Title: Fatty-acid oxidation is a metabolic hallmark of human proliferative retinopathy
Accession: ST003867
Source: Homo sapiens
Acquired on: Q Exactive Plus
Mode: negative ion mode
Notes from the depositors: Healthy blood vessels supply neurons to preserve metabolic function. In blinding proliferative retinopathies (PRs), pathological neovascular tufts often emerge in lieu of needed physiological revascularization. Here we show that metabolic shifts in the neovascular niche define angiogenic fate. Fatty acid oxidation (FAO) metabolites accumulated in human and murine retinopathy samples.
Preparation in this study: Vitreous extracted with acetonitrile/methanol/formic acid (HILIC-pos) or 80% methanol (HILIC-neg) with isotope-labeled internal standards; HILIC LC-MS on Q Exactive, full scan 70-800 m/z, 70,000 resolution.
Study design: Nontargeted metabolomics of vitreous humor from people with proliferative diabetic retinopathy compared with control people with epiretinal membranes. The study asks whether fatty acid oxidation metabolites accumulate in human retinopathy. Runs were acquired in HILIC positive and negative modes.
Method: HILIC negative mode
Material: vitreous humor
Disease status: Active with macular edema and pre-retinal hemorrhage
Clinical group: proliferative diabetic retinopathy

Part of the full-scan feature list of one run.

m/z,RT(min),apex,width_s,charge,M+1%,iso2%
98.956,7.80,6.9e5,3,-,-,-
147.030,7.80,1.5e5,8,-,-,-
97.959,7.80,1.3e5,4,-,-,-
95.980,7.80,4.7e5,70,-,-,-
145.014,7.80,2.3e5,6,-,-,-
172.951,7.81,2.9e5,12,-,-,-
101.024,7.81,2.5e5,25,-,-,-
187.061,7.81,1.7e5,4,-,-,-
175.037,7.81,1.5e5,2,-,-,-
89.024,7.82,1.6e6,1,-,-,-
108.996,7.85,9.1e5,3,-,-,-
117.019,7.86,4.5e5,2,-,-,-
212.065,7.86,3.5e5,8,-,-,-
175.036,7.86,1.9e5,4,-,-,-
212.066,7.87,3.3e5,29,-,-,-
89.024,7.89,1.5e6,4,-,-,-
108.996,7.89,9.3e5,2,-,-,-
95.980,7.89,4.5e5,4,-,-,-
115.004,7.89,6.6e5,4,-,-,-
203.997,7.89,1.6e5,7,-,-,-
253.021,7.90,1.6e6,243,1,4,-
89.024,7.90,1.5e6,2,-,-,-
108.996,7.90,8.1e5,3,-,-,-
117.019,7.90,5.3e5,5,-,-,-
175.051,7.90,1.7e5,12,-,-,-
89.024,7.91,1.6e6,1,-,-,-
175.036,7.91,1.6e5,3,-,-,-
172.951,7.91,2.6e5,11,-,-,-
313.042,7.92,2.4e5,138,-,-,-
286.046,7.92,1.2e5,2,-,-,-
105.019,7.94,4.3e5,5,-,-,-
133.014,7.94,1.5e5,1,-,-,-
89.024,7.95,1.5e6,3,-,-,-
254.982,7.95,1.2e5,4,-,-,-
177.040,7.96,8.4e5,15,-,-,-
71.014,7.96,2.0e5,20,-,-,-
117.019,7.97,4.8e5,2,-,-,-
212.065,7.98,3.0e5,12,-,-,-
89.024,7.99,1.6e6,4,-,-,-
175.050,8.00,1.4e5,11,-,-,-
108.996,8.00,9.2e5,3,-,-,-
117.019,8.03,4.7e5,4,1,4,-
142.020,8.03,5.2e5,8,-,-,-
115.004,8.04,5.7e5,4,-,-,-
89.024,8.04,1.5e6,2,-,-,-
105.019,8.07,4.4e5,9,1,4,-
89.024,8.08,1.5e6,2,-,-,-
115.004,8.10,5.0e5,3,-,-,-
117.019,8.11,4.4e5,4,-,-,-
121.030,8.12,6.5e5,2,-,-,-
175.051,8.13,1.7e5,14,-,-,-
115.004,8.14,4.6e5,2,-,-,-
212.066,8.14,2.9e5,13,-,-,-
89.024,8.14,1.5e6,3,-,-,-
175.035,8.15,1.5e5,7,-,-,-
117.019,8.16,4.2e5,2,-,-,-
175.053,8.16,1.2e5,4,-,-,-
172.951,8.17,2.7e5,15,-,-,-
172.952,8.17,2.4e5,6,-,-,-
175.051,8.17,1.5e5,8,-,-,-
108.996,8.19,8.2e5,2,-,-,-
177.040,8.19,7.5e5,1,-,-,-
105.019,8.19,4.2e5,4,-,-,-
89.024,8.20,1.5e6,2,-,-,-
175.036,8.20,1.6e5,8,-,-,-
115.040,8.20,1.4e5,46,-,-,-
119.017,8.21,3.8e5,8,-,-,-
115.004,8.22,4.9e5,4,-,-,-
89.024,8.22,1.5e6,2,-,-,-
172.950,8.24,2.9e5,4,-,-,-
108.996,8.25,8.5e5,5,-,-,-
214.079,8.25,1.6e5,20,-,-,-
117.019,8.25,5.1e5,7,-,-,-
105.019,8.26,3.8e5,2,-,-,-
89.024,8.27,1.6e6,5,-,-,-
135.045,8.27,2.4e5,7,-,-,-
177.040,8.27,7.6e5,46,-,-,-
179.035,8.27,6.6e5,7,1,11,-
95.980,8.27,5.2e5,25,-,-,-
115.004,8.27,4.7e5,6,-,-,-
71.014,8.27,1.8e5,32,-,-,-
433.104,8.27,1.6e5,6,1,32,-
175.035,8.28,1.5e5,15,-,-,-
105.019,8.29,4.0e5,16,-,-,-
136.991,8.29,3.3e5,129,-,-,-
127.001,8.30,2.0e5,26,-,-,-
112.937,8.31,6.2e5,2,-,-,-
212.065,8.31,3.1e5,14,-,-,-
254.982,8.31,2.3e5,5,-,-,-
108.996,8.31,8.1e5,2,-,-,-
89.024,8.33,1.4e6,3,-,-,-
175.053,8.33,1.2e5,2,-,-,-
112.937,8.33,7.3e5,2,-,-,-
117.019,8.34,4.0e5,9,-,-,-
89.024,8.35,1.3e6,2,-,-,-
89.024,8.36,1.5e6,3,-,-,-
212.065,8.36,3.1e5,18,-,-,-
172.950,8.36,2.9e5,9,-,-,-
291.021,8.36,1.6e5,57,-,-,-
95.980,8.37,4.2e5,2,-,-,-
119.017,8.37,4.1e5,30,-,-,-
132.996,8.37,2.1e5,39,-,-,-
108.996,8.38,8.4e5,3,-,-,-
172.952,8.40,2.8e5,6,-,-,-
108.996,8.41,8.2e5,2,-,-,-
473.165,8.41,5.4e5,8,-,-,-
175.051,8.41,1.4e5,8,-,-,-
172.968,8.41,1.3e5,31,-,-,-
553.161,8.42,3.2e5,8,1,28,-
549.136,8.42,1.7e5,7,1,32,-
156.001,8.43,1.8e5,52,-,-,-
89.024,8.44,1.5e6,4,-,-,-
117.019,8.47,4.0e5,5,-,-,-
121.030,8.47,4.0e5,31,1,6,-
173.962,8.49,1.2e5,2,-,-,-
96.970,8.49,1.2e6,1,-,-,-
172.950,8.49,2.9e5,13,-,-,-
78.959,8.50,5.5e5,2,-,-,-
108.996,8.50,7.9e5,8,-,-,-
116.929,8.51,5.2e5,21,-,-,-
108.996,8.52,8.2e5,2,-,-,-
178.973,8.54,2.4e5,8,-,-,-
78.959,8.55,1.5e6,4,-,-,-
214.079,8.55,1.2e5,27,-,-,-
174.947,8.56,1.5e6,7,-,-,-
133.014,8.56,1.4e5,37,-,-,-
312.987,8.56,1.4e5,44,-,-,-
89.024,8.57,1.3e6,2,-,-,-
172.951,8.57,2.8e5,6,-,-,-
95.980,8.57,5.1e5,28,-,-,-
78.959,8.57,1.2e6,2,-,-,-
117.019,8.58,4.3e5,8,-,-,-
116.929,8.58,6.6e5,8,-,-,-
133.014,8.58,1.2e5,17,-,-,-
175.050,8.59,1.4e5,10,-,-,-
208.935,8.60,2.6e5,55,-,-,-
89.024,8.61,1.4e6,2,-,-,-
246.978,8.61,1.8e5,6,-,-,-
172.951,8.61,3.0e5,5,-,-,-
172.952,8.63,3.3e5,2,-,-,-
254.020,8.64,1.6e5,26,-,-,-
175.051,8.65,1.4e5,11,-,-,-
175.037,8.65,1.3e5,2,-,-,-
117.019,8.66,3.5e5,2,-,-,-
175.954,8.66,2.0e5,55,-,-,-
89.024,8.66,1.5e6,2,-,-,-
181.014,8.66,1.2e5,8,-,-,-
172.951,8.67,2.9e5,6,-,-,-
156.001,8.68,1.6e5,11,-,-,-
89.024,8.70,1.3e6,2,-,-,-
212.067,8.70,2.9e5,20,-,-,-
116.072,8.70,1.7e5,33,-,-,-
77.970,8.70,1.4e5,73,-,-,-
117.019,8.71,4.4e5,7,-,-,-
173.962,8.71,1.3e5,16,-,-,-
89.024,8.72,1.3e6,2,-,-,-
175.035,8.72,1.4e5,12,-,-,-
345.014,8.72,1.8e5,58,-,-,-
352.038,8.72,1.4e5,16,-,-,-
96.977,8.73,2.9e5,98,-,-,-
330.998,8.75,3.5e5,57,-,-,-
89.024,8.75,1.4e6,3,-,-,-
234.922,8.75,7.6e5,66,-,-,-
172.950,8.76,3.3e5,8,-,-,-
127.001,8.76,1.8e5,22,-,-,-
172.968,8.77,1.2e5,16,-,-,-
175.051,8.78,1.3e5,7,-,-,-
89.024,8.79,1.4e6,1,-,-,-
172.964,8.79,3.3e5,6,-,-,-
214.969,8.79,1.5e5,84,-,-,-
292.946,8.79,1.1e6,58,-,-,-
172.951,8.79,3.2e5,6,-,-,-
175.036,8.79,1.2e5,7,-,-,-
108.996,8.79,8.2e5,2,-,-,-
115.004,8.79,3.8e5,16,-,-,-
233.978,8.79,1.9e5,41,-,-,-
73.029,8.79,1.5e5,26,-,-,-
71.014,8.80,1.6e5,2,-,-,-
89.024,8.80,1.3e6,1,-,-,-
175.036,8.81,1.4e5,8,-,-,-
174.962,8.83,6.6e5,104,-,-,-
119.017,8.83,3.7e5,12,-,-,-
89.024,8.83,1.4e6,2,-,-,-
155.947,8.83,7.6e5,98,-,-,-
71.014,8.83,1.3e5,10,-,-,-
172.966,8.84,3.5e5,89,-,-,-
173.962,8.84,1.3e5,7,-,-,-
117.019,8.86,3.7e5,11,-,-,-
293.945,8.86,1.8e5,30,-,-,-
312.899,8.86,1.8e5,23,-,-,-
234.976,8.86,1.5e5,26,-,-,-
310.902,8.87,1.1e6,46,-,-,-
175.051,8.87,1.3e5,6,-,-,-
292.892,8.87,1.3e6,45,-,-,-
370.869,8.87,3.1e5,25,-,-,-
89.024,8.89,1.4e6,4,-,-,-
234.929,8.89,1.4e5,23,-,-,-
156.998,8.89,1.4e5,27,-,-,-
108.996,8.89,7.4e5,12,-,-,-
156.944,8.89,5.2e5,90,-,-,-
294.889,8.89,1.9e5,49,-,-,-
293.891,8.90,2.9e5,41,-,-,-
313.931,8.90,1.4e5,19,-,-,-
233.924,8.91,1.2e6,67,-,-,-
311.902,8.91,2.6e5,24,-,-,-
294.943,8.91,1.3e5,34,-,-,-
129.019,8.92,2.1e5,1,-,-,-
172.952,8.93,2.4e5,4,-,-,-
87.009,8.93,8.8e5,1,-,-,-
156.001,8.93,1.9e5,10,-,-,-
192.911,8.93,1.7e5,6,-,-,-
129.019,8.94,9.8e5,1,-,-,-
142.020,8.94,3.0e5,2,-,-,-
133.014,8.94,1.2e5,7,-,-,-
212.064,8.94,3.4e5,4,-,-,-
158.939,8.94,1.5e5,5,-,-,-
272.883,8.95,6.1e5,7,-,-,-
172.951,8.95,3.6e5,12,-,-,-
95.980,8.95,5.3e5,9,-,-,-
195.906,8.95,4.4e5,10,-,-,-
89.024,8.96,1.3e6,3,1,6,-
418.105,8.96,3.0e5,10,-,-,-
117.929,8.96,2.5e5,8,-,-,-
196.903,8.96,1.4e5,7,-,-,-
212.065,8.97,3.3e5,5,-,-,-
136.991,8.97,3.3e5,20,-,-,-
85.029,8.97,1.3e6,2,-,-,-
235.954,8.98,1.2e5,7,-,-,-
205.036,8.99,1.1e6,3,-,-,-
270.926,8.99,1.5e5,1,-,-,-
111.005,9.01,3.1e5,4,-,-,-
191.006,9.01,1.2e6,2,-,-,-
191.002,9.02,7.0e5,9,-,-,-
425.292,9.02,3.4e5,2,-,-,-
113.014,9.03,4.0e5,1,-,-,-
111.012,9.03,3.6e5,3,-,-,-
191.034,9.04,1.2e6,24,-,-,-
111.005,9.04,5.0e5,5,-,-,-
111.013,9.05,5.1e5,7,1,13,-
156.002,9.05,2.6e5,2,-,-,-
411.078,9.05,1.8e5,2,-,-,-
294.994,9.07,1.1e6,25,-,-,-
213.002,9.07,1.0e6,29,-,-,-
273.010,9.07,7.9e5,18,1,10,-
169.000,9.07,6.8e5,18,1,11,-
203.024,9.07,1.9e5,6,-,-,-
236.992,9.07,2.8e5,6,-,-,-
113.013,9.08,5.6e5,19,-,-,-
189.009,9.08,1.8e5,6,-,-,-
95.980,9.08,2.9e5,3,-,-,-
116.072,9.08,1.9e5,2,-,-,-
201.025,9.09,1.0e6,30,-,-,-
192.014,9.09,3.2e5,10,-,-,-
191.103,9.09,5.0e5,22,-,-,-
175.014,9.09,1.9e5,1,-,-,-
130.999,9.10,1.0e6,32,-,-,-
190.937,9.10,4.9e5,2,-,-,-
190.979,9.10,3.2e5,4,-,-,-
86.033,9.10,2.7e5,3,-,-,-
405.029,9.10,3.3e5,6,-,-,-
101.024,9.10,2.9e5,3,-,-,-
270.926,9.10,1.8e5,5,-,-,-
213.074,9.10,1.6e5,2,-,-,-
228.967,9.11,1.9e5,5,-,-,-
177.040,9.12,1.8e5,3,-,-,-
254.961,9.12,1.7e5,2,-,-,-
191.053,9.13,2.4e5,2,-,-,-
174.962,9.13,1.8e5,2,-,-,-
154.999,9.13,8.2e5,34,-,-,-
174.013,9.14,9.2e5,32,-,-,-
191.039,9.14,6.4e5,9,-,-,-
191.043,9.14,3.8e5,10,-,-,-
190.851,9.14,1.9e5,4,-,-,-
202.026,9.14,1.7e5,2,-,-,-
111.014,9.15,2.1e5,3,-,-,-
190.996,9.16,2.3e5,3,-,-,-
386.956,9.16,2.2e5,2,-,-,-
130.023,9.16,5.0e5,13,-,-,-
190.980,9.17,3.1e5,4,-,-,-
191.062,9.17,2.9e5,1,-,-,-
293.997,9.17,2.7e5,8,-,-,-
190.976,9.17,1.9e5,3,-,-,-
111.013,9.17,5.1e5,11,-,-,-
213.074,9.17,1.9e5,4,-,-,-
214.079,9.18,1.8e5,4,-,-,-
172.961,9.18,1.2e5,4,-,-,-
244.998,9.18,5.5e5,21,-,-,-
290.992,9.18,1.8e5,3,-,-,-
184.977,9.19,1.3e6,21,-,-,-
154.947,9.19,1.0e6,3,-,-,-
147.030,9.19,1.5e6,30,-,-,-
374.993,9.19,2.9e5,4,-,-,-
202.988,9.20,7.5e5,27,-,-,-
420.994,9.20,5.4e5,15,-,-,-
103.040,9.20,1.8e5,3,-,-,-
113.015,9.20,1.8e5,2,-,-,-
411.078,9.20,1.9e5,6,-,-,-
175.014,9.20,1.7e5,3,-,-,-
310.970,9.21,2.4e5,2,-,-,-
364.239,9.22,1.7e5,4,-,-,-
250.987,9.22,4.1e5,14,-,-,-
220.996,9.23,5.3e5,13,-,-,-
468.286,9.23,2.1e5,4,-,-,-
212.065,9.23,2.9e5,4,-,-,-
213.074,9.24,2.1e5,3,-,-,-
177.040,9.24,2.0e5,2,-,-,-
111.005,9.25,4.9e5,2,-,-,-
293.997,9.25,2.7e5,5,-,-,-
191.047,9.25,3.3e5,8,-,-,-
190.998,9.25,2.8e5,3,-,-,-
214.081,9.25,1.9e5,2,-,-,-
228.967,9.25,1.5e5,3,-,-,-
252.970,9.25,1.9e5,2,-,-,-
190.851,9.25,1.5e5,4,-,-,-
186.974,9.26,2.0e5,5,-,-,-
96.977,9.26,1.8e5,2,-,-,-
111.013,9.27,4.5e5,4,-,-,-
154.947,9.27,1.1e6,3,-,-,-
111.005,9.28,4.7e5,3,-,-,-
212.065,9.28,2.9e5,6,-,-,-
208.073,9.28,2.5e5,8,-,-,-
370.991,9.28,1.8e5,1,-,-,-
270.926,9.28,1.9e5,4,-,-,-
494.302,9.29,2.0e5,3,-,-,-
174.993,9.29,1.0e6,31,-,-,-
190.934,9.29,5.3e5,28,-,-,-
191.042,9.29,3.8e5,4,-,-,-
374.993,9.29,3.2e5,2,-,-,-
386.956,9.29,1.9e5,2,-,-,-
174.962,9.29,1.6e5,2,-,-,-
175.014,9.30,2.0e5,2,-,-,-
190.852,9.30,1.6e5,3,-,-,-
372.971,9.30,2.4e5,2,-,-,-
186.974,9.30,1.9e5,3,-,-,-
190.989,9.30,1.9e5,1,-,-,-
190.995,9.31,2.3e5,3,-,-,-
191.051,9.31,2.1e5,2,-,-,-
155.947,9.31,1.5e5,6,-,-,-
194.028,9.32,7.3e5,33,-,-,-
142.020,9.33,3.0e5,9,-,-,-
372.971,9.33,2.6e5,2,-,-,-
156.001,9.33,1.8e5,2,-,-,-
177.040,9.35,1.9e5,2,-,-,-
191.037,9.36,7.3e5,11,-,-,-
73.029,9.36,1.9e5,2,-,-,-
254.961,9.36,1.4e5,1,-,-,-
116.072,9.39,1.9e5,2,-,-,-
111.005,9.39,4.9e5,6,-,-,-
212.065,9.39,3.1e5,14,-,-,-
214.081,9.39,2.0e5,3,-,-,-
156.998,9.39,1.4e5,3,-,-,-
203.024,9.39,1.3e5,2,-,-,-
310.902,9.40,1.6e5,3,-,-,-
154.947,9.40,1.3e6,4,-,-,-
165.019,9.42,1.6e5,2,-,-,-
111.011,9.42,8.4e5,2,-,-,-
299.006,9.42,2.4e5,3,-,-,-
101.024,9.44,2.4e5,2,-,-,-
191.105,9.44,5.7e5,31,-,-,-
213.074,9.44,1.5e5,4,-,-,-
191.103,9.45,4.2e5,5,-,-,-
191.000,9.45,3.3e5,5,-,-,-
190.994,9.45,2.1e5,5,-,-,-
401.078,9.46,3.6e5,1,-,-,-
99.006,9.46,2.3e5,2,-,-,-
554.372,9.46,1.5e5,1,-,-,-
408.284,9.47,1.2e5,7,-,-,-
191.050,9.47,2.2e5,6,-,-,-
192.013,9.48,2.6e5,3,-,-,-
191.063,9.48,1.8e5,2,-,-,-
191.188,9.48,1.4e5,2,-,-,-
191.059,9.49,2.6e5,10,-,-,-
111.013,9.49,4.3e5,2,-,-,-
103.040,9.49,2.3e5,2,-,-,-
401.078,9.50,3.6e5,8,-,-,-
190.851,9.50,1.6e5,2,-,-,-
111.013,9.51,3.5e5,5,-,-,-
191.042,9.51,2.6e5,3,-,-,-
175.025,9.51,2.3e5,4,-,-,-
191.054,9.52,1.7e5,4,-,-,-
156.001,9.53,2.3e5,3,-,-,-
190.995,9.53,2.5e5,2,-,-,-
192.014,9.54,1.9e5,2,-,-,-
131.035,9.54,1.7e5,4,-,-,-
214.082,9.55,1.7e5,2,-,-,-
191.049,9.55,1.4e5,4,-,-,-
270.926,9.57,1.6e5,2,-,-,-
364.239,9.57,1.3e5,4,-,-,-
76.970,9.57,1.5e6,10,-,-,-
156.998,9.57,1.3e5,2,-,-,-
115.004,9.57,3.2e5,63,-,-,-
172.950,9.58,2.9e5,3,-,-,-
156.991,9.58,2.6e5,39,-,-,-
468.286,9.58,2.1e5,52,-,-,-
85.029,9.60,1.0e6,3,-,-,-
96.976,9.60,3.0e5,71,-,-,-
195.906,9.60,1.5e5,2,-,-,-
408.284,9.60,1.4e5,4,-,-,-
121.030,9.60,2.6e5,90,-,-,-
111.013,9.60,1.5e5,2,-,-,-
